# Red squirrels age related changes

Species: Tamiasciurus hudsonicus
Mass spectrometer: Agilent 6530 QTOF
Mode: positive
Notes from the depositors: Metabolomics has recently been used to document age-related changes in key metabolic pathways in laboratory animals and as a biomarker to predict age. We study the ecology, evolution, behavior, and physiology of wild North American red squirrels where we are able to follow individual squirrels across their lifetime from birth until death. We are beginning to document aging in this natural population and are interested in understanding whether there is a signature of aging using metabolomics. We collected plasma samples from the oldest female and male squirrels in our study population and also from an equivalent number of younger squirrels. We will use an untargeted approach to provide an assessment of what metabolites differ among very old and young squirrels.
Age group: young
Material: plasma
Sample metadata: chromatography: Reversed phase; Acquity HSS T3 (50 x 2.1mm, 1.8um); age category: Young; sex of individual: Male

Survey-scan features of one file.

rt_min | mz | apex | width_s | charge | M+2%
24.33 | 444.260 | 3.0e3 | 4 | 2 | -
24.33 | 847.532 | 2.7e3 | 5 | - | -
24.33 | 815.544 | 2.6e3 | 5 | - | -
24.34 | 825.540 | 1.4e4 | 4 | 2 | -
24.34 | 835.029 | 6.5e3 | 4 | 2 | -
24.34 | 385.167 | 6.4e3 | 4 | 1 | 44
24.34 | 856.579 | 5.4e3 | 5 | 1 | 21
24.34 | 479.332 | 4.8e3 | 7 | - | -
24.34 | 430.749 | 4.8e3 | 5 | 2 | -
24.34 | 908.498 | 3.2e3 | 6 | - | -
24.34 | 947.497 | 2.9e3 | 4 | 1 | 33
24.34 | 896.535 | 2.8e3 | 5 | 1 | -
24.35 | 772.575 | 1.1e4 | 7 | 1 | -
24.35 | 740.566 | 8.9e3 | 3 | - | -
24.35 | 591.263 | 8.6e3 | 7 | 1 | 13
24.35 | 431.749 | 7.7e3 | 5 | 2 | -
24.35 | 766.553 | 5.1e3 | 5 | 1 | -
24.35 | 781.047 | 3.7e3 | 5 | 1 | -
24.36 | 739.573 | 1.7e4 | 3 | - | -
24.36 | 764.524 | 1.5e4 | 4 | 1 | -
24.36 | 854.564 | 8.4e3 | 5 | 1 | -
24.36 | 378.272 | 6.8e3 | 3 | 2 | -
24.37 | 478.330 | 1.7e4 | 7 | - | -
24.37 | 813.541 | 1.1e4 | 5 | 2 | -
24.37 | 817.047 | 5.7e3 | 5 | - | -
24.37 | 822.530 | 5.1e3 | 7 | - | -
24.38 | 419.748 | 7.1e3 | 3 | 2 | -
24.38 | 823.532 | 5.6e3 | 4 | 2 | -
24.38 | 418.749 | 4.9e3 | 3 | 2 | -
24.38 | 884.494 | 2.7e3 | 4 | - | -
24.38 | 811.027 | 8.6e3 | 3 | 1 | -
24.38 | 361.168 | 7.2e3 | 3 | 1 | 45
24.38 | 420.749 | 3.5e3 | 4 | 2 | -
24.38 | 810.029 | 3.1e3 | 5 | - | -
24.39 | 790.560 | 3.5e3 | 7 | - | -
24.41 | 720.554 | 6.2e3 | 3 | 1 | -
24.41 | 789.541 | 5.6e3 | 4 | 2 | -
24.41 | 740.525 | 3.8e3 | 2 | - | -
24.41 | 798.528 | 3.7e3 | 5 | 2 | -
24.50 | 833.587 | 1.1e4 | 5 | 1 | -
24.50 | 716.523 | 1.1e4 | 3 | 1 | -
24.50 | 786.531 | 9.4e3 | 3 | 2 | -
24.50 | 381.352 | 4.2e3 | 3 | 1 | -
24.50 | 788.525 | 2.6e3 | 4 | - | -
24.51 | 777.540 | 1.7e4 | 4 | 2 | -
24.51 | 337.168 | 6.7e3 | 5 | 1 | 37
24.51 | 770.569 | 5.2e3 | 5 | 1 | -
24.51 | 790.545 | 5.1e3 | 4 | - | -
24.51 | 591.263 | 5.0e3 | 4 | 1 | 15
24.51 | 854.566 | 3.1e3 | 4 | 1 | 27
24.51 | 408.749 | 2.6e3 | 4 | - | -
24.52 | 804.552 | 1.2e4 | 4 | 1 | -
24.52 | 478.329 | 1.1e4 | 4 | 1 | -
24.52 | 792.588 | 1.1e4 | 4 | 1 | 38
24.52 | 143.959 | 1.1e4 | 4 | - | -
24.52 | 84.960 | 6.5e3 | 4 | - | -
24.52 | 407.748 | 5.8e3 | 4 | 2 | -
24.52 | 145.954 | 5.1e3 | 4 | - | -
24.52 | 754.573 | 4.1e3 | 4 | - | -
24.52 | 406.748 | 3.8e3 | 3 | 2 | -
24.52 | 141.959 | 3.5e3 | 4 | - | -
24.52 | 420.260 | 3.5e3 | 4 | 1 | -
24.52 | 842.528 | 2.7e3 | 5 | 1 | -
24.53 | 125.986 | 1.6e4 | 4 | - | -
24.53 | 802.549 | 1.2e4 | 3 | 2 | -
24.53 | 184.985 | 9.3e3 | 4 | 1 | 42
24.53 | 168.982 | 8.0e3 | 4 | 1 | -
24.53 | 84.959 | 5.9e3 | 4 | - | -
24.53 | 812.034 | 4.9e3 | 3 | - | -
24.53 | 806.057 | 4.2e3 | 3 | - | -
24.53 | 99.969 | 3.9e3 | 4 | - | -
24.53 | 140.995 | 3.4e3 | 4 | - | -
24.53 | 814.556 | 2.9e3 | 6 | - | -
24.53 | 423.769 | 1.8e4 | 3 | 2 | -
24.53 | 827.556 | 6.9e3 | 3 | 2 | -
24.53 | 432.756 | 3.4e3 | 4 | - | -
24.54 | 772.585 | 1.4e4 | 4 | 1 | 16
24.54 | 730.576 | 4.1e3 | 5 | 1 | 37
24.54 | 361.167 | 3.8e3 | 3 | 1 | -
24.54 | 836.547 | 2.6e3 | 3 | 2 | -
24.55 | 766.540 | 1.6e4 | 4 | 1 | -
24.55 | 768.567 | 1.2e4 | 4 | - | -
24.55 | 815.559 | 5.2e3 | 3 | 2 | -
24.55 | 824.545 | 3.6e3 | 5 | 2 | -
24.58 | 787.051 | 3.4e3 | 5 | - | -
24.63 | 504.346 | 9.0e3 | 4 | 1 | 9
24.63 | 764.523 | 5.1e3 | 4 | 1 | -
24.63 | 433.266 | 2.9e3 | 6 | - | -
24.63 | 421.756 | 2.6e3 | 4 | 2 | -
24.64 | 803.557 | 1.6e4 | 5 | 2 | -
24.64 | 143.959 | 1.3e4 | 3 | - | -
24.64 | 184.986 | 1.0e4 | 4 | - | -
24.64 | 812.546 | 9.1e3 | 4 | 2 | -
24.64 | 168.982 | 8.5e3 | 4 | 1 | -
24.64 | 748.537 | 5.7e3 | 5 | 1 | -
24.64 | 145.954 | 5.3e3 | 3 | - | -
24.64 | 420.756 | 5.2e3 | 4 | 2 | -
24.64 | 617.277 | 4.7e3 | 9 | 1 | -
24.64 | 99.969 | 4.2e3 | 3 | - | -
24.64 | 186.981 | 4.0e3 | 4 | - | -
24.64 | 419.756 | 3.8e3 | 4 | 2 | -
24.64 | 140.995 | 3.5e3 | 3 | - | -
24.64 | 127.957 | 2.7e3 | 4 | - | -
24.64 | 868.539 | 2.6e3 | 5 | 1 | -
24.65 | 125.986 | 1.8e4 | 4 | - | -
24.65 | 821.585 | 9.4e3 | 7 | 1 | 36
24.65 | 84.960 | 8.7e3 | 4 | - | -
24.65 | 381.351 | 5.8e3 | 5 | 1 | -
24.65 | 412.771 | 5.5e3 | 5 | 1 | 29
24.65 | 141.958 | 3.9e3 | 4 | - | -
24.65 | 385.279 | 3.6e3 | 6 | - | -
24.66 | 777.067 | 4.0e3 | 4 | 2 | -
24.68 | 780.077 | 2.9e3 | 4 | 1 | -
24.69 | 925.513 | 4.7e3 | 6 | 1 | 30
24.69 | 819.063 | 4.0e3 | 4 | - | -
24.69 | 816.055 | 3.2e3 | 8 | 1 | -
24.69 | 824.557 | 2.8e3 | 5 | - | -
24.70 | 780.557 | 1.6e4 | 7 | 1 | -
24.70 | 591.263 | 7.5e3 | 7 | - | -
24.70 | 704.563 | 3.0e3 | 6 | 1 | -
24.70 | 627.536 | 2.9e3 | 7 | 1 | -
24.71 | 856.579 | 1.2e4 | 10 | 1 | -
24.71 | 703.565 | 4.9e3 | 5 | 1 | 25
24.71 | 701.548 | 3.9e3 | 4 | 1 | -
24.71 | 423.769 | 3.3e3 | 9 | 2 | -
24.71 | 909.547 | 3.2e3 | 6 | 1 | 35
24.71 | 770.580 | 3.1e3 | 4 | - | -
24.72 | 718.574 | 7.1e3 | 6 | 1 | 20
24.73 | 592.265 | 3.3e3 | 8 | 1 | -
24.73 | 778.551 | 2.8e3 | 6 | 2 | -
24.73 | 816.584 | 7.8e3 | 3 | 1 | -
24.73 | 815.573 | 3.6e3 | 3 | - | -
24.74 | 417.770 | 5.7e3 | 4 | 2 | -
24.76 | 386.761 | 7.6e3 | 5 | 2 | -
24.76 | 776.577 | 4.5e3 | 5 | - | -
24.76 | 764.557 | 3.7e3 | 4 | 1 | -
24.77 | 605.279 | 5.6e3 | 6 | 1 | 16
24.77 | 808.045 | 2.6e3 | 5 | - | -
24.78 | 337.167 | 6.9e3 | 5 | 1 | -
24.78 | 414.757 | 4.7e3 | 5 | 2 | -
24.78 | 791.557 | 9.9e3 | 3 | 2 | -
24.78 | 492.345 | 8.1e3 | 5 | 1 | -
24.78 | 800.555 | 6.7e3 | 5 | 2 | -
24.78 | 413.756 | 3.4e3 | 6 | 2 | -
24.78 | 427.267 | 3.2e3 | 5 | 2 | -
24.78 | 793.053 | 3.0e3 | 6 | - | -
24.79 | 700.527 | 7.3e3 | 4 | 1 | 18
24.79 | 730.540 | 6.1e3 | 5 | - | -
24.79 | 814.062 | 3.2e3 | 7 | - | -
24.80 | 798.055 | 4.8e3 | 5 | 1 | 37
24.80 | 101.965 | 3.3e3 | 7 | - | -
24.81 | 141.959 | 7.9e3 | 7 | - | -
24.81 | 127.957 | 5.2e3 | 8 | - | -
24.81 | 173.961 | 3.9e3 | 8 | - | -
24.81 | 182.971 | 3.4e3 | 8 | - | -
24.82 | 84.960 | 1.6e4 | 8 | - | -
24.82 | 168.983 | 1.6e4 | 7 | 1 | 6
24.82 | 140.995 | 7.0e3 | 7 | - | -
24.82 | 816.571 | 5.5e3 | 4 | 2 | -
24.82 | 814.576 | 5.2e3 | 9 | - | -
24.82 | 820.056 | 4.7e3 | 6 | 1 | 30
24.82 | 829.569 | 4.0e3 | 4 | 2 | -
24.82 | 363.184 | 3.5e3 | 4 | 1 | 41
24.82 | 433.765 | 3.5e3 | 5 | 2 | -
24.82 | 116.986 | 3.2e3 | 8 | - | -
24.82 | 825.556 | 3.0e3 | 11 | 2 | -
24.82 | 167.010 | 2.8e3 | 8 | - | -
24.82 | 142.990 | 2.8e3 | 8 | - | -
24.82 | 420.756 | 2.7e3 | 3 | - | -
24.83 | 145.954 | 8.8e3 | 7 | 1 | 15
24.83 | 99.969 | 7.4e3 | 7 | - | -
24.83 | 504.345 | 4.9e3 | 4 | 1 | -
24.83 | 403.772 | 4.6e3 | 3 | 2 | -
24.83 | 412.764 | 4.4e3 | 4 | - | -
24.83 | 436.777 | 2.7e3 | 8 | 2 | -
24.83 | 804.570 | 8.2e3 | 4 | 1 | -
24.83 | 822.595 | 5.7e3 | 5 | - | -
24.85 | 750.544 | 8.5e3 | 4 | 1 | -
24.85 | 818.604 | 8.4e3 | 3 | - | -
24.85 | 789.548 | 4.6e3 | 4 | - | -
24.85 | 479.335 | 3.4e3 | 3 | - | -
24.93 | 788.545 | 1.0e4 | 5 | 2 | -
24.93 | 718.542 | 6.6e3 | 6 | 1 | 13
24.93 | 702.544 | 2.8e3 | 4 | 1 | -
24.94 | 780.568 | 1.6e4 | 4 | 1 | -
24.94 | 339.184 | 7.9e3 | 5 | 1 | 39
24.94 | 718.537 | 7.2e3 | 4 | 1 | -
24.94 | 726.545 | 5.4e3 | 5 | 1 | -
24.94 | 771.572 | 5.0e3 | 4 | 2 | -
24.94 | 781.057 | 4.7e3 | 5 | 1 | -
24.94 | 407.756 | 4.1e3 | 6 | 2 | -
24.94 | 787.553 | 3.9e3 | 3 | - | -
24.94 | 788.044 | 2.8e3 | 5 | - | -
24.94 | 801.573 | 2.7e3 | 3 | - | -
24.95 | 478.329 | 1.7e4 | 6 | 1 | 7
24.95 | 339.183 | 8.7e3 | 9 | 1 | 35
24.95 | 591.263 | 5.9e3 | 6 | 1 | -
24.95 | 421.267 | 4.6e3 | 6 | 2 | -
24.96 | 733.618 | 8.7e3 | 5 | 1 | -
24.96 | 804.566 | 4.2e3 | 6 | - | -
24.97 | 758.572 | 1.0e4 | 7 | 1 | -
24.97 | 797.063 | 4.5e3 | 4 | - | -
24.97 | 127.957 | 4.2e3 | 6 | - | -
24.97 | 807.569 | 3.8e3 | 8 | 2 | -
24.97 | 813.586 | 3.4e3 | 5 | - | -
24.97 | 844.547 | 3.4e3 | 5 | 1 | -
24.98 | 817.064 | 8.2e3 | 4 | - | -
24.98 | 99.969 | 7.3e3 | 6 | - | -
24.98 | 425.768 | 4.5e3 | 4 | 2 | -
24.98 | 825.561 | 4.3e3 | 3 | 1 | -
24.98 | 826.051 | 3.9e3 | 4 | 2 | -
24.98 | 834.074 | 3.0e3 | 5 | - | -
24.98 | 738.542 | 2.8e3 | 5 | 1 | -
24.98 | 416.779 | 8.0e3 | 4 | 2 | -
24.98 | 797.597 | 6.9e3 | 6 | - | -
24.98 | 140.995 | 5.8e3 | 6 | - | -
24.98 | 819.580 | 5.4e3 | 4 | - | -
24.98 | 748.582 | 4.5e3 | 4 | 1 | -
24.98 | 820.071 | 4.4e3 | 4 | - | -
24.98 | 838.600 | 3.6e3 | 5 | - | -
24.98 | 853.568 | 3.4e3 | 3 | 1 | 30
24.98 | 445.763 | 3.1e3 | 4 | 2 | -
24.98 | 182.971 | 3.1e3 | 6 | - | -
24.98 | 619.292 | 3.0e3 | 9 | 1 | -
24.99 | 184.986 | 1.8e4 | 6 | 1 | 41
24.99 | 168.982 | 1.6e4 | 6 | 1 | 6
24.99 | 84.960 | 1.4e4 | 6 | - | -
24.99 | 145.954 | 8.3e3 | 6 | 1 | -
24.99 | 141.959 | 7.4e3 | 6 | - | -
24.99 | 506.359 | 5.4e3 | 5 | 1 | -
24.99 | 756.589 | 4.6e3 | 5 | - | -
24.99 | 810.076 | 2.9e3 | 4 | - | -
24.99 | 101.965 | 2.8e3 | 6 | - | -
24.99 | 159.982 | 2.6e3 | 6 | - | -
25.00 | 820.581 | 9.7e3 | 5 | 1 | -
25.00 | 732.590 | 5.1e3 | 4 | - | -
25.00 | 767.599 | 4.4e3 | 4 | - | -
25.00 | 752.557 | 3.8e3 | 5 | 1 | -
25.00 | 445.366 | 3.7e3 | 3 | 1 | -
25.00 | 173.962 | 3.1e3 | 6 | - | -
25.00 | 802.056 | 3.0e3 | 5 | 1 | 40
25.00 | 833.070 | 2.8e3 | 4 | - | -
25.00 | 116.986 | 2.7e3 | 6 | - | -
25.01 | 774.600 | 1.8e4 | 4 | 1 | 18
25.01 | 822.594 | 6.1e3 | 5 | 1 | -
25.01 | 793.061 | 5.1e3 | 3 | - | -
25.01 | 829.569 | 4.7e3 | 3 | 2 | -
25.01 | 802.573 | 3.3e3 | 6 | - | -
25.02 | 504.345 | 1.1e4 | 4 | 1 | -
25.02 | 434.273 | 2.9e3 | 3 | - | -
25.02 | 420.765 | 2.7e3 | 5 | - | -
25.03 | 805.572 | 1.0e4 | 3 | 2 | -
25.03 | 815.057 | 5.1e3 | 3 | 2 | -
25.03 | 617.280 | 3.8e3 | 4 | 1 | -
25.03 | 827.060 | 3.5e3 | 9 | 2 | -
25.04 | 818.071 | 5.4e3 | 8 | 1 | -
25.06 | 424.777 | 5.1e3 | 10 | 2 | -
25.07 | 744.556 | 8.0e3 | 4 | - | -
25.07 | 814.603 | 4.1e3 | 3 | - | -
25.09 | 768.553 | 9.3e3 | 3 | 1 | -
25.21 | 766.539 | 7.8e3 | 4 | 1 | -
25.21 | 815.058 | 7.2e3 | 6 | 2 | -
25.21 | 770.602 | 3.5e3 | 4 | - | -
25.21 | 785.050 | 2.9e3 | 5 | - | -
25.21 | 814.055 | 2.6e3 | 4 | - | -
25.22 | 434.275 | 4.6e3 | 11 | - | -
25.22 | 817.572 | 3.7e3 | 3 | 2 | -
25.22 | 825.606 | 3.6e3 | 7 | - | -
25.22 | 827.068 | 2.9e3 | 9 | - | -
25.23 | 832.584 | 1.7e4 | 17 | 1 | -
25.23 | 782.590 | 1.2e4 | 8 | 1 | -
25.23 | 337.167 | 7.6e3 | 11 | - | -
25.23 | 421.764 | 6.6e3 | 8 | 2 | -
25.23 | 420.764 | 5.3e3 | 6 | 2 | -
25.23 | 422.763 | 3.4e3 | 5 | 2 | -
25.24 | 858.597 | 1.8e4 | 4 | 1 | 25
25.24 | 720.590 | 1.8e4 | 6 | 1 | 12
25.24 | 839.615 | 4.9e3 | 5 | - | -
25.24 | 830.576 | 3.6e3 | 14 | 2 | -
25.24 | 840.067 | 3.0e3 | 9 | - | -
25.24 | 798.086 | 3.0e3 | 6 | 1 | -
25.24 | 834.083 | 2.7e3 | 3 | - | -
25.24 | 772.603 | 2.6e3 | 4 | - | -
25.24 | 761.590 | 6.6e3 | 11 | - | -
25.24 | 742.572 | 4.2e3 | 5 | 1 | -
25.24 | 424.776 | 3.4e3 | 11 | 2 | -
25.24 | 771.622 | 3.4e3 | 5 | - | -
25.24 | 870.554 | 3.3e3 | 10 | 1 | -
25.25 | 437.784 | 3.5e3 | 6 | 2 | -
25.26 | 794.590 | 5.8e3 | 12 | 1 | -
25.26 | 827.572 | 4.3e3 | 15 | 2 | -
25.26 | 817.602 | 2.7e3 | 4 | - | -
25.28 | 819.079 | 6.2e3 | 8 | - | -
25.28 | 804.573 | 3.7e3 | 12 | - | -
25.28 | 810.064 | 3.2e3 | 5 | - | -
25.29 | 799.579 | 9.8e3 | 5 | 2 | -
25.29 | 407.775 | 3.5e3 | 6 | - | -
25.29 | 428.277 | 2.8e3 | 8 | - | -
25.29 | 803.077 | 4.9e3 | 7 | 2 | -
25.29 | 793.580 | 3.6e3 | 10 | - | -
25.29 | 605.286 | 3.3e3 | 5 | - | -
25.29 | 823.076 | 2.8e3 | 12 | - | -
25.30 | 492.345 | 6.5e3 | 6 | 1 | -
25.30 | 339.176 | 5.8e3 | 9 | 1 | 36
25.30 | 802.589 | 5.7e3 | 8 | - | -
25.30 | 702.544 | 4.5e3 | 6 | 1 | -
25.30 | 532.378 | 4.1e3 | 7 | 1 | -
25.30 | 794.070 | 3.4e3 | 4 | 1 | -
25.31 | 822.084 | 6.6e3 | 10 | - | -
25.31 | 816.597 | 4.6e3 | 8 | - | -
25.31 | 732.559 | 2.7e3 | 6 | 1 | -
25.32 | 780.580 | 6.0e3 | 5 | - | -
25.32 | 716.559 | 4.3e3 | 5 | 1 | 17
25.32 | 772.594 | 3.0e3 | 13 | 1 | -
25.33 | 429.372 | 7.3e3 | 7 | 1 | -
25.33 | 645.310 | 2.8e3 | 6 | 1 | -
25.34 | 821.602 | 8.8e3 | 5 | - | -
25.34 | 792.583 | 5.2e3 | 7 | - | -
25.34 | 771.603 | 4.3e3 | 8 | - | -
25.34 | 820.613 | 1.2e4 | 6 | - | -
25.34 | 842.595 | 5.0e3 | 5 | 1 | -
25.34 | 866.540 | 3.6e3 | 4 | 1 | 44
25.34 | 762.592 | 3.0e3 | 10 | - | -
25.34 | 876.559 | 2.7e3 | 5 | 1 | -
25.35 | 760.588 | 1.4e4 | 11 | - | -
25.35 | 140.995 | 1.1e4 | 28 | - | -
25.35 | 127.957 | 8.3e3 | 24 | - | -
25.35 | 840.584 | 7.9e3 | 11 | - | -
25.35 | 174.958 | 4.9e3 | 6 | - | -
25.35 | 909.546 | 3.8e3 | 7 | 1 | 31
25.35 | 133.931 | 2.9e3 | 7 | - | -
25.35 | 608.997 | 2.6e3 | 26 | - | -
25.36 | 145.954 | 1.5e4 | 26 | - | -
25.36 | 99.969 | 1.4e4 | 27 | - | -
25.36 | 888.533 | 2.9e3 | 12 | 1 | 55
25.36 | 205.988 | 2.8e3 | 9 | - | -
25.36 | 826.594 | 2.7e3 | 10 | - | -
25.36 | 627.535 | 2.7e3 | 26 | - | -
25.37 | 186.981 | 1.5e4 | 26 | 1 | -
25.37 | 173.961 | 6.8e3 | 10 | - | -
25.37 | 603.299 | 3.0e3 | 5 | 1 | -
25.38 | 848.604 | 3.8e3 | 4 | 1 | -
25.39 | 392.780 | 9.8e3 | 5 | 2 | -
25.39 | 401.768 | 4.5e3 | 5 | 2 | -
25.39 | 799.081 | 4.9e3 | 4 | - | -
25.39 | 802.086 | 3.0e3 | 6 | - | -
25.40 | 809.083 | 2.7e3 | 6 | - | -
25.41 | 363.183 | 6.1e3 | 8 | - | -
25.41 | 808.086 | 3.2e3 | 2 | - | -
25.41 | 896.565 | 3.0e3 | 15 | 1 | 36
25.42 | 399.295 | 6.7e3 | 7 | 2 | -
25.42 | 434.772 | 6.4e3 | 9 | 2 | -
25.42 | 841.075 | 5.3e3 | 8 | 2 | -
25.42 | 435.771 | 3.3e3 | 9 | - | -
25.42 | 815.084 | 2.8e3 | 4 | - | -
25.43 | 831.585 | 1.3e4 | 6 | 2 | -
25.43 | 805.096 | 5.0e3 | 6 | 2 | -
25.44 | 506.361 | 1.3e4 | 10 | 1 | -
25.44 | 433.772 | 4.4e3 | 9 | - | -
25.44 | 447.283 | 4.1e3 | 9 | 2 | -
25.44 | 833.085 | 4.0e3 | 7 | - | -
25.45 | 843.586 | 5.8e3 | 5 | 2 | -
25.45 | 771.587 | 3.9e3 | 5 | - | -
25.45 | 914.543 | 2.8e3 | 18 | - | -
25.46 | 437.785 | 7.7e3 | 5 | 2 | -
25.46 | 847.093 | 3.2e3 | 7 | - | -
25.47 | 704.558 | 2.9e3 | 8 | 1 | -
25.48 | 816.593 | 1.3e4 | 6 | 1 | -
25.48 | 792.567 | 2.6e3 | 4 | - | -
25.49 | 802.061 | 4.2e3 | 5 | 1 | -
25.50 | 617.514 | 2.8e3 | 5 | 1 | -
25.51 | 639.497 | 1.3e4 | 5 | 1 | 12
25.52 | 846.596 | 1.4e4 | 6 | 1 | 23
25.52 | 395.757 | 8.2e3 | 6 | 2 | -
25.53 | 685.437 | 1.8e4 | 5 | 1 | 13
25.53 | 663.455 | 1.3e4 | 4 | 1 | 13
25.53 | 126.986 | 4.0e3 | 17 | - | -
25.53 | 110.009 | 2.9e3 | 25 | - | -
25.53 | 807.076 | 2.7e3 | 6 | - | -
25.54 | 842.600 | 7.5e3 | 6 | 1 | -
25.54 | 736.544 | 6.3e3 | 5 | 1 | 17
25.54 | 708.512 | 2.9e3 | 5 | 1 | -
25.54 | 810.081 | 2.9e3 | 9 | - | -
25.54 | 400.777 | 9.8e3 | 5 | 2 | -
25.54 | 782.576 | 6.5e3 | 10 | - | -
25.55 | 781.598 | 4.1e3 | 4 | - | -
25.56 | 792.584 | 9.8e3 | 6 | 1 | -
25.56 | 116.986 | 5.5e3 | 26 | - | -
25.56 | 412.782 | 3.1e3 | 10 | - | -
25.56 | 185.988 | 2.9e3 | 15 | - | -
25.57 | 141.959 | 1.3e4 | 28 | - | -
25.57 | 113.975 | 2.9e3 | 18 | - | -
25.58 | 98.962 | 2.8e3 | 17 | - | -
25.59 | 860.610 | 7.9e3 | 9 | 1 | -
25.59 | 783.570 | 4.8e3 | 9 | - | -
25.59 | 633.311 | 4.3e3 | 6 | 1 | 22
25.59 | 520.375 | 4.0e3 | 5 | 1 | -
25.59 | 176.953 | 2.9e3 | 13 | - | -
25.59 | 419.786 | 1.3e4 | 6 | 2 | -
25.59 | 383.757 | 9.9e3 | 5 | 2 | -
